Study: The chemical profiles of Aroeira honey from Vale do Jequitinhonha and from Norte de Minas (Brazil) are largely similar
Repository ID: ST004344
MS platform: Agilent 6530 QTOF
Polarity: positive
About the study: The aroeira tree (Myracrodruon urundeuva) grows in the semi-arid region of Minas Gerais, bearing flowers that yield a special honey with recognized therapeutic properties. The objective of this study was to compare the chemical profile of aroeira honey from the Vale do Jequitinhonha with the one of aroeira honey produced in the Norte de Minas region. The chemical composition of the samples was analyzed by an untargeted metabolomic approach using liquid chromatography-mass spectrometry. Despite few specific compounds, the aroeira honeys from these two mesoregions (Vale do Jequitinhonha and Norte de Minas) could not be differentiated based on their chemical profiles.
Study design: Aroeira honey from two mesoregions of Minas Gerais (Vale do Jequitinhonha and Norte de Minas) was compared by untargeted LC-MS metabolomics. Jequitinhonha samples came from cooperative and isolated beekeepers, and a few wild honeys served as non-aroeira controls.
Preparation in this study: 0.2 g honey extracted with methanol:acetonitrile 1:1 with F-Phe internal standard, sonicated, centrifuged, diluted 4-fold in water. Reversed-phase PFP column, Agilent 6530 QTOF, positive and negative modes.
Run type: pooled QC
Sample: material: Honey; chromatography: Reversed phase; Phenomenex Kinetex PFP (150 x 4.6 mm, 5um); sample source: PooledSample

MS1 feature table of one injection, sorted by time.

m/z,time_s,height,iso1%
313.173,714,1.1e3,-
201.014,714,1.1e3,-
441.171,715,1.8e3,38
525.257,715,1.1e3,-
352.097,715,1.7e3,-
446.794,715,1.3e3,-
391.170,715,1.1e3,-
249.108,716,2.4e3,-
455.181,716,2.6e3,-
348.121,716,2.5e3,-
331.109,716,1.3e3,-
186.147,716,1.2e3,-
405.244,717,2.3e3,-
150.121,717,1.7e3,-
287.128,717,1.6e3,-
100.931,717,1.4e3,-
273.169,717,1.2e3,-
363.114,717,1.2e3,-
339.133,717,1.1e3,-
267.115,717,2.5e3,-
329.171,717,2.3e3,-
209.080,717,2.2e3,-
130.063,717,2.0e3,-
161.060,717,1.4e3,-
396.178,717,1.3e3,-
361.096,717,1.2e3,-
207.098,717,1.2e3,-
111.079,717,1.1e3,-
158.152,718,3.6e3,-
220.111,718,3.1e3,-
346.122,718,1.6e3,-
121.098,718,1.5e3,-
163.072,718,1.3e3,-
306.128,718,1.3e3,-
361.144,718,1.2e3,-
109.073,718,2.6e3,-
247.128,718,2.3e3,-
397.140,718,2.1e3,-
129.100,718,1.9e3,-
376.198,718,1.7e3,-
153.089,718,1.5e3,-
143.059,718,1.5e3,-
234.146,718,1.3e3,-
133.048,718,1.2e3,-
150.089,718,1.1e3,-
297.109,719,2.8e3,-
257.116,719,2.0e3,-
176.984,719,1.8e3,-
305.154,719,1.6e3,-
367.100,719,1.6e3,-
211.091,719,1.4e3,-
153.135,719,1.2e3,-
162.110,719,1.1e3,-
121.027,719,2.7e3,-
313.125,719,2.6e3,27
450.243,719,2.5e3,42
200.106,719,1.4e3,-
107.047,719,1.3e3,-
303.145,719,1.1e3,-
128.141,719,1.1e3,-
261.129,720,1.8e3,-
382.148,720,1.5e3,-
428.159,720,1.4e3,-
299.114,720,1.4e3,-
368.067,720,1.3e3,-
273.129,720,1.3e3,-
293.131,720,1.2e3,-
383.157,720,1.2e3,-
198.146,720,1.7e3,-
317.123,720,1.4e3,-
423.153,720,1.1e3,-
170.152,721,1.4e3,-
158.188,721,1.2e3,-
367.064,721,4.7e3,-
353.242,721,1.8e3,-
356.130,721,1.8e3,-
371.171,721,1.5e3,-
223.130,721,1.4e3,-
441.800,721,1.4e3,-
355.169,721,1.2e3,-
263.125,721,1.2e3,-
161.057,721,1.1e3,-
399.158,721,1.1e3,-
378.115,722,2.8e3,-
625.305,722,2.3e3,-
379.198,722,1.7e3,-
371.165,722,1.6e3,-
287.051,722,1.5e3,-
281.041,722,1.4e3,-
341.151,722,1.1e3,-
143.960,724,3.4e3,-
197.079,724,1.9e3,-
127.038,724,1.6e3,-
280.164,724,1.5e3,-
101.965,724,1.3e3,-
137.132,724,1.3e3,-
141.093,724,1.3e3,-
141.019,725,1.4e3,-
161.534,725,4.3e3,-
112.007,725,2.1e3,-
